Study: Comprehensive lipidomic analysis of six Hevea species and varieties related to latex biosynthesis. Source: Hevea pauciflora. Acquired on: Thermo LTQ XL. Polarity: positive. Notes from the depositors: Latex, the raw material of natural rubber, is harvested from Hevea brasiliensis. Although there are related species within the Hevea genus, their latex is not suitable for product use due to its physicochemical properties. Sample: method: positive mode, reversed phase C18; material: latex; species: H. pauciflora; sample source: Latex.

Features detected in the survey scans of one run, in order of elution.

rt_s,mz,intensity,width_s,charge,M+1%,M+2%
94,341.1,3.3e3,15,-,-,-
95,281.1,1.8e3,5,-,-,-
99,299.1,4.5e3,11,-,-,-
101,341.1,3.1e3,8,-,-,-
101,355.1,6.9e3,23,-,-,-
102,503.1,3.4e3,34,-,-,-
110,429.1,4.5e3,201,-,-,-
111,882.6,2.5e3,13,-,-,-
111,219.2,1.5e3,3,-,-,-
112,359.0,4.4e3,38,-,-,-
112,299.1,4.2e3,7,-,-,-
119,299.1,4.0e3,14,-,-,-
120,415.1,3.7e3,7,-,-,-
122,1106.7,4.0e3,259,-,-,-
123,1146.6,2.7e3,15,-,-,-
124,1129.9,5.0e3,5,-,-,-
127,850.5,5.1e3,24,-,-,-
127,276.5,1.2e3,6,-,-,-
127,341.1,4.1e3,9,-,-,-
127,503.1,3.7e3,38,-,-,-
128,221.1,3.6e3,19,-,-,-
130,299.1,4.4e3,6,-,-,-
131,1146.6,2.6e3,8,-,-,-
135,355.1,7.0e3,17,-,-,-
135,281.1,5.8e3,13,-,-,-
136,851.5,3.3e3,9,-,-,-
140,341.1,3.9e3,5,-,-,-
142,427.1,2.3e3,4,-,-,-
144,341.1,3.2e3,12,-,-,-
145,1129.9,5.9e3,25,-,-,-
146,503.1,6.3e3,15,-,-,-
146,1146.6,3.0e3,21,-,-,-
148,355.1,7.9e3,12,-,-,-
148,221.1,4.3e3,6,-,-,-
149,299.1,5.1e3,22,-,-,-
152,581.4,2.4e3,3,-,-,-
153,567.4,5.4e3,8,-,-,-
154,1303.3,2.0e3,5,-,-,-
154,617.3,4.6e3,10,-,-,-
155,503.1,5.2e3,7,-,-,-
155,359.0,3.8e3,28,-,-,-
156,355.1,7.6e3,49,-,-,-
157,221.1,3.6e3,26,-,-,-
158,341.1,4.0e3,11,-,-,-
167,341.1,3.2e3,12,-,-,-
170,263.1,6.8e3,16,-,-,-
170,1129.9,5.7e3,26,-,-,-
170,207.1,2.7e3,17,-,-,-
172,460.3,4.9e3,12,-,-,-
172,225.0,2.4e3,7,-,-,-
174,341.1,2.9e3,7,-,-,-
175,453.2,1.7e3,9,-,-,-
180,221.1,3.7e3,16,-,-,-
185,219.1,2.1e3,9,-,-,-
188,401.0,1.9e3,8,-,-,-
195,1129.9,5.6e3,45,-,-,-
195,341.1,2.8e3,18,-,-,-
198,359.0,3.8e3,47,-,-,-
201,219.2,1.9e3,14,-,-,-
204,225.1,2.2e3,3,-,-,-
206,453.1,2.9e3,19,-,-,-
209,416.2,5.5e3,16,-,-,-
209,1163.6,2.0e3,14,-,-,-
211,438.2,6.9e3,24,-,-,-
215,221.1,4.9e3,37,-,-,-
223,438.2,4.9e3,21,-,-,-
225,416.2,3.1e3,4,-,-,-
226,341.1,2.7e3,14,-,-,-
226,503.1,2.4e3,11,-,-,-
230,221.1,3.5e3,7,-,-,-
232,416.1,2.6e3,22,-,-,-
236,221.1,4.7e3,8,-,-,-
240,282.4,1.3e3,6,-,-,-
242,219.2,1.8e3,10,-,-,-
246,299.1,4.9e3,122,-,-,-
246,359.0,3.9e3,15,-,-,-
247,341.1,3.7e3,23,-,-,-
248,356.1,1.9e3,8,-,-,-
251,415.0,5.9e3,34,-,-,-
252,223.1,2.3e3,8,-,-,-
254,415.2,2.0e3,6,-,-,-
255,359.0,4.3e3,11,-,-,-
259,503.1,3.8e3,20,-,-,-
260,503.1,3.7e3,11,-,-,-
263,223.1,2.2e3,6,-,-,-
264,281.2,2.0e3,6,-,-,-
265,341.1,4.1e3,18,-,-,-
265,355.1,6.3e3,16,-,-,-
265,503.1,2.7e3,22,-,-,-
266,219.2,2.0e3,5,-,-,-
269,221.1,5.4e3,15,-,-,-
270,223.1,2.0e3,8,-,-,-
275,341.1,4.6e3,10,-,-,-
277,225.1,1.6e3,9,-,-,-
284,223.1,2.4e3,8,-,-,-
284,208.0,1.5e3,6,-,-,-
286,355.1,7.2e3,85,-,-,-
287,221.1,3.8e3,28,-,-,-
288,1146.6,2.9e3,84,-,-,-
288,281.0,3.3e3,13,-,-,-
293,341.1,3.3e3,5,-,-,-
294,299.1,5.1e3,27,-,-,-
295,503.1,3.3e3,9,-,-,-
297,207.5,1.4e3,10,-,-,-
298,341.1,3.7e3,3,-,-,-
299,1129.9,5.7e3,109,-,-,-
301,281.1,4.2e3,33,-,-,-
301,341.1,2.2e3,3,-,-,-
305,341.1,2.9e3,6,-,-,-
306,223.1,2.2e3,11,-,-,-
307,416.1,2.4e3,7,-,-,-
311,341.1,3.1e3,6,-,-,-
318,341.1,2.4e3,3,-,-,-
320,221.1,4.1e3,17,-,-,-
321,503.1,4.4e3,29,-,-,-
323,1106.7,3.7e3,13,-,-,-
323,503.1,2.9e3,28,-,-,-
327,223.1,2.2e3,5,-,-,-
328,281.8,1.5e3,6,-,-,-
332,429.1,4.6e3,35,-,-,-
333,341.1,3.8e3,9,-,-,-
334,299.1,4.2e3,36,-,-,-
337,1129.9,5.4e3,14,-,-,-
339,503.1,3.7e3,17,-,-,-
345,341.1,3.6e3,5,-,-,-
350,341.1,3.6e3,6,-,-,-
357,503.1,3.6e3,22,-,-,-
357,503.1,3.5e3,14,-,-,-
360,1146.6,2.7e3,14,-,-,-
361,203.1,2.0e3,3,-,-,-
365,355.1,7.1e3,6,-,-,-
365,281.0,4.0e3,39,-,-,-
366,415.1,2.0e3,6,-,-,-
367,221.1,4.5e3,29,-,-,-
369,503.1,4.6e3,19,-,-,-
372,299.1,4.9e3,92,-,-,-
372,281.1,4.3e3,17,-,-,-
372,341.1,3.2e3,10,-,-,-
372,203.1,1.6e3,8,-,-,-
374,281.1,2.7e3,9,-,-,-
375,355.1,6.3e3,8,-,-,-
378,1146.6,2.9e3,14,-,-,-
379,583.2,2.1e3,7,-,-,-
382,503.1,3.9e3,15,-,-,-
382,221.1,3.8e3,33,-,-,-
385,503.1,4.1e3,8,-,-,-
388,281.1,3.4e3,27,-,-,-
390,341.1,3.3e3,17,-,-,-
392,355.1,7.1e3,82,-,-,-
392,503.1,5.3e3,6,-,-,-
395,504.1,2.2e3,3,-,-,-
396,281.1,2.1e3,8,-,-,-
399,1106.7,3.5e3,87,-,-,-
404,341.1,3.7e3,8,-,-,-
404,223.1,2.9e3,32,-,-,-
406,219.2,1.6e3,12,-,-,-
410,504.2,2.8e3,13,-,-,-
413,341.1,5.0e3,13,-,-,-
415,595.2,3.1e3,5,-,-,-
415,401.1,1.7e3,6,-,-,-
416,221.1,3.9e3,25,-,-,-
420,209.1,1.5e3,4,-,-,-
422,341.1,2.0e3,3,-,-,-
422,1129.9,5.6e3,121,-,-,-
422,1146.6,2.7e3,45,-,-,-
427,341.1,3.5e3,10,-,-,-
429,503.1,7.2e3,33,-,-,-
437,503.1,6.0e3,4,-,-,-
442,359.0,3.8e3,23,-,-,-
442,221.1,3.5e3,8,-,-,-
443,341.1,3.8e3,16,-,-,-
444,487.3,1.9e3,6,-,-,-
448,341.1,4.6e3,20,-,-,-
448,595.2,3.7e3,17,-,-,-
449,503.1,8.0e3,14,-,-,-
449,223.1,2.5e3,13,-,-,-
452,225.0,2.5e3,8,-,-,-
452,359.0,3.0e3,19,-,-,-
454,429.1,4.3e3,27,-,-,-
457,415.1,2.3e3,4,-,-,-
457,281.1,2.5e3,8,-,-,-
458,583.2,4.2e3,42,-,-,-
458,219.1,2.0e3,7,-,-,-
460,223.1,3.4e3,6,-,-,-
463,1146.6,2.7e3,80,-,-,-
463,401.1,2.3e3,13,-,-,-
463,209.2,1.5e3,5,-,-,-
464,503.1,7.1e3,13,-,-,-
465,790.4,4.7e3,17,-,-,-
467,341.1,3.3e3,6,-,-,-
469,221.1,3.9e3,49,-,-,-
471,596.2,2.3e3,6,-,-,-
471,299.1,5.1e3,24,-,-,-
471,341.1,4.0e3,5,-,-,-
471,1106.7,3.8e3,79,-,-,-
471,519.1,3.7e3,86,-,-,-
472,429.1,4.5e3,24,-,-,-
473,519.2,2.9e3,12,-,-,-
474,359.0,3.7e3,14,-,-,-
475,355.1,7.2e3,103,-,-,-
